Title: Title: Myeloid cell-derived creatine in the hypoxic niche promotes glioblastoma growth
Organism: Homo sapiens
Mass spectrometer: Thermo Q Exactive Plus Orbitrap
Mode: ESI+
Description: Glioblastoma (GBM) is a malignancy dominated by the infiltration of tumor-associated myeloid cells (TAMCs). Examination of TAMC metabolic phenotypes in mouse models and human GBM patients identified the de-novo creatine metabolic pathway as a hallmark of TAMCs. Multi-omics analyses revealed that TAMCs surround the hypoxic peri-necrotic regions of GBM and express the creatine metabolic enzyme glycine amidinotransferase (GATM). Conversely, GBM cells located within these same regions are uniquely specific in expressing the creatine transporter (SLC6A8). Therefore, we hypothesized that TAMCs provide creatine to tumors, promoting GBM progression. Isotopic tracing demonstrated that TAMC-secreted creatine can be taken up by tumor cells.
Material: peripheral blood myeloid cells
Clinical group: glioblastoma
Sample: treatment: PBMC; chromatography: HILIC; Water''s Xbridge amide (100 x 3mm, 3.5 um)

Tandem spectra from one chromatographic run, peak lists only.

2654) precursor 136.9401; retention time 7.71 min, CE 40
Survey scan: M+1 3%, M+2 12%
72.3597 100

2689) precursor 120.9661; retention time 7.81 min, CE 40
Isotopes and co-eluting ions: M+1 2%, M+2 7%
53.9615 61
56.3933 68
56.5539 75
57.0530 78
59.8638 72
62.8527 68
74.0781 100
83.1559 82

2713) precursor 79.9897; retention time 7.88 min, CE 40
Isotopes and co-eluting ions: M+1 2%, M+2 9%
57.9591 94
62.0787 93
65.5841 88
77.3350 100

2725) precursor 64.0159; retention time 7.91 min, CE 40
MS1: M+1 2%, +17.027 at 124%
51.1868 77
57.0672 80
57.5399 99
57.5853 90
58.5838 91
59.0733 78
59.6925 100
60.3033 76
60.5490 81
61.9488 82

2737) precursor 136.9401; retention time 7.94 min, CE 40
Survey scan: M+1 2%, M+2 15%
52.8186 82
60.0815 84
61.3177 100

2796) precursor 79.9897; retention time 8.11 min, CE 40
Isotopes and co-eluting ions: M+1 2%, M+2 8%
50.3511 94
53.5499 71
54.2437 71
56.4441 81
58.9432 89
66.1775 100
67.3206 84

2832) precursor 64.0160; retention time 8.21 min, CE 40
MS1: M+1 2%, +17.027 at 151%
50.4572 100

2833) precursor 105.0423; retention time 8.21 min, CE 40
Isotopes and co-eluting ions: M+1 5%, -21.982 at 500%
60.0810 59
61.0843 67
64.0158 100

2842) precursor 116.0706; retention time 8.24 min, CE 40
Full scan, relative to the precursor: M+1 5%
70.0651 100
116.0705 29

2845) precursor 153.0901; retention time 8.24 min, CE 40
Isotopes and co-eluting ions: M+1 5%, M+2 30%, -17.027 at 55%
59.0606 100

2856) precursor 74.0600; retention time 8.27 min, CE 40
58.0653 100

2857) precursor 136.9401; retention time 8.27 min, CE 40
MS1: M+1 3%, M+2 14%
52.9773 100
62.9341 88
68.9479 95

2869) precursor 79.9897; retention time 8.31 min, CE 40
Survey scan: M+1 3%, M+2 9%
53.1474 72
62.6924 83
77.8183 100

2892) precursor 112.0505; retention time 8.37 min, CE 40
51.9434 3
77.0224 4
84.0807 9
95.0239 11
104.8943 5
112.0505 100

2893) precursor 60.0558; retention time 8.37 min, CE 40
60.0446 100
60.0558 17
60.0640 55

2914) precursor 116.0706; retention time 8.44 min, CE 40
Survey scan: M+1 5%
70.0652 100
116.0705 30

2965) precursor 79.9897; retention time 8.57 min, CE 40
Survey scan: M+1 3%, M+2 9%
50.8007 90
57.0839 84
71.7907 100

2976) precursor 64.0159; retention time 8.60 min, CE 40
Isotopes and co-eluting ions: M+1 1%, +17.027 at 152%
50.4793 90
55.5995 96
58.2688 97
58.5854 100
58.8152 89

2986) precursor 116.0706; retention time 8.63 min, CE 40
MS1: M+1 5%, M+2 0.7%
70.0652 100
116.0705 31

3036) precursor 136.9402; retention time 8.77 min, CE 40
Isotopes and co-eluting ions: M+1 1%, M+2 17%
54.7706 74
54.7784 74
59.8212 66
89.1858 78
91.4763 74
122.4993 100
129.3582 91

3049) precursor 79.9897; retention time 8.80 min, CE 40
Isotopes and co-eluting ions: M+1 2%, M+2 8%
55.6186 82
69.0461 100

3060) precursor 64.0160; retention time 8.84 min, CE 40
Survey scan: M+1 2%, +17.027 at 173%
55.4996 100
60.6190 91
61.9401 96

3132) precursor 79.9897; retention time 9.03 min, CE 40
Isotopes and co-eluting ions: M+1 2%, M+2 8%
56.8415 96
63.5093 86
69.2733 100
77.5918 89

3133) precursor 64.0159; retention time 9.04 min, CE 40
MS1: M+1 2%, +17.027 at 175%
52.3901 95
55.6419 100

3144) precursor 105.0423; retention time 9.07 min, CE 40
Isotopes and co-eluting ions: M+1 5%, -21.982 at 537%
56.3768 38
57.3675 32
58.9085 39
64.0159 100
93.5319 45

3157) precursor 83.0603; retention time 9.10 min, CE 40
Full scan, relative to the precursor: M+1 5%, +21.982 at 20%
52.3586 46
56.0496 100
62.6932 41

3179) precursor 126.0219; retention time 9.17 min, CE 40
108.0442 100

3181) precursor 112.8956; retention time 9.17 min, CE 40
95.0600 12
101.8630 11
112.8956 100

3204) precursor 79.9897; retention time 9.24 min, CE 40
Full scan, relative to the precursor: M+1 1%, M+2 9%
50.6858 80
52.3269 78
59.2804 69
60.6112 86
60.7491 70
78.0876 100

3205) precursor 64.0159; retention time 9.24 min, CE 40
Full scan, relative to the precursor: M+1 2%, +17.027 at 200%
56.7104 100
58.6096 88
59.0520 90

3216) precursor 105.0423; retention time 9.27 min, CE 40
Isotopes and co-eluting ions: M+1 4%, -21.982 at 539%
89.0653 100
91.4846 97
98.5972 96

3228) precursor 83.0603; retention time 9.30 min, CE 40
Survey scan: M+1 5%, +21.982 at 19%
56.0497 100
56.7243 35
59.1193 32

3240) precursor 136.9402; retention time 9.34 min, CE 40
52.2903 92
71.6014 98
80.3958 100

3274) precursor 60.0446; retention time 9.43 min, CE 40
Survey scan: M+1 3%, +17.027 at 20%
55.4326 93
57.5799 100

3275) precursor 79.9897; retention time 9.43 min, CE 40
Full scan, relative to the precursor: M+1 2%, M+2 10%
52.9085 85
57.4788 85
59.1174 75
68.0052 91
71.3993 84
74.5911 100

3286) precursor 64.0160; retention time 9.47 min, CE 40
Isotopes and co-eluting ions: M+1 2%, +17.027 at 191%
56.0252 100
59.4392 95

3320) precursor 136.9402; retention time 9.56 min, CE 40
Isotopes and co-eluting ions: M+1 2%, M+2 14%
50.5243 80
59.1179 81
65.5625 82
101.8601 86
130.6615 100

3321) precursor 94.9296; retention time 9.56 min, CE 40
54.0342 57
81.1102 5
94.9296 100

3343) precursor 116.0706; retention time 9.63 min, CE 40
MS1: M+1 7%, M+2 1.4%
70.0651 100
116.0705 30

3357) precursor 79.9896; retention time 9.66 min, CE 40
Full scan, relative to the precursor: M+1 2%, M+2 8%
53.2376 92
56.7790 83
79.9898 100

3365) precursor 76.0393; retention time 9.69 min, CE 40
53.8015 16
58.0654 100
64.6677 18

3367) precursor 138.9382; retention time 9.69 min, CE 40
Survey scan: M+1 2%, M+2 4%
50.3463 4
63.3324 5
63.8295 4
66.0919 4
69.9988 5
70.4662 5
77.8232 5
94.9296 100

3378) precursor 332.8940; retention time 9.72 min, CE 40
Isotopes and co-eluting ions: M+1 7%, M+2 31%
136.9401 100

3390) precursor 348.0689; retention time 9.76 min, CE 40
55.4119 12
57.4228 13
61.8853 12
68.1007 14
92.2532 14
94.6763 14
176.8754 100

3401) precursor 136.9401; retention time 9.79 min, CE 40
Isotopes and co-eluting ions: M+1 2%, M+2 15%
70.4742 100
90.6872 96

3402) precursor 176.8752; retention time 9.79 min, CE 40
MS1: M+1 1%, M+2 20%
51.1398 2
53.1140 2
67.3281 3
77.2267 2
91.9786 3
131.4221 3
154.2711 3
176.8754 100

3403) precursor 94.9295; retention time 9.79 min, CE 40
54.0341 8
63.7718 4
64.0268 4
69.2640 4
85.7114 3
94.9295 100

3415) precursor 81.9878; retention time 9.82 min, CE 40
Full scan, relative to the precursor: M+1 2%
66.5296 96
73.2760 100

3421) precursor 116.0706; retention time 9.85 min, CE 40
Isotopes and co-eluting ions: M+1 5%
70.0652 100
116.0705 34

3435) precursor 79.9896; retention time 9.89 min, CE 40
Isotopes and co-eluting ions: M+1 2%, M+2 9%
50.6815 89
61.6177 100
62.6375 82
65.4034 85
65.4607 83
70.9885 91
71.6832 97
73.2036 83
77.3103 84
77.7573 84

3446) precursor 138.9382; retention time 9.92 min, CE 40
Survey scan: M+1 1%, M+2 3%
62.4931 4
90.9024 5
94.9295 100
97.3545 4
107.4137 4

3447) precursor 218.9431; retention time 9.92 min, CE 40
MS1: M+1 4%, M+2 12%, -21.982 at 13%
58.2359 6
83.2605 7
106.6503 7
117.0429 7
136.9401 100

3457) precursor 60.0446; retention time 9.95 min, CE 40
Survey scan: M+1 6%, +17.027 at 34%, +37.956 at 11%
50.4225 100

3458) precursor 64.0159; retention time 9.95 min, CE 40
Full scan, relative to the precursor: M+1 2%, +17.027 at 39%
50.7066 78
50.9175 83
51.3521 87
54.9290 100
60.6392 89

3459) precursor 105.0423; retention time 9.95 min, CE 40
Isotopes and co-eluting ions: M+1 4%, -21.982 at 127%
53.6064 31
53.6997 30
61.2670 33
64.0157 100
66.5601 31
77.5292 46
87.0891 32
90.8367 39

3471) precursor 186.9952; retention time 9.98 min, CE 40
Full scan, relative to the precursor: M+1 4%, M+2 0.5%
104.9922 100

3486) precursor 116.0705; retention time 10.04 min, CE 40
70.0652 100
116.0705 31

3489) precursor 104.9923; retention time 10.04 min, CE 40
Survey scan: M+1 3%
53.7930 49
54.8070 48
59.7786 46
62.6522 52
64.0158 100

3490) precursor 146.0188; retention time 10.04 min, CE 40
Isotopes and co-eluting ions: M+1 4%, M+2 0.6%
68.0661 10
72.0805 23
104.9922 100
136.8643 10

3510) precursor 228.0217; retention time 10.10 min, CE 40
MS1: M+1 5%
104.9922 100
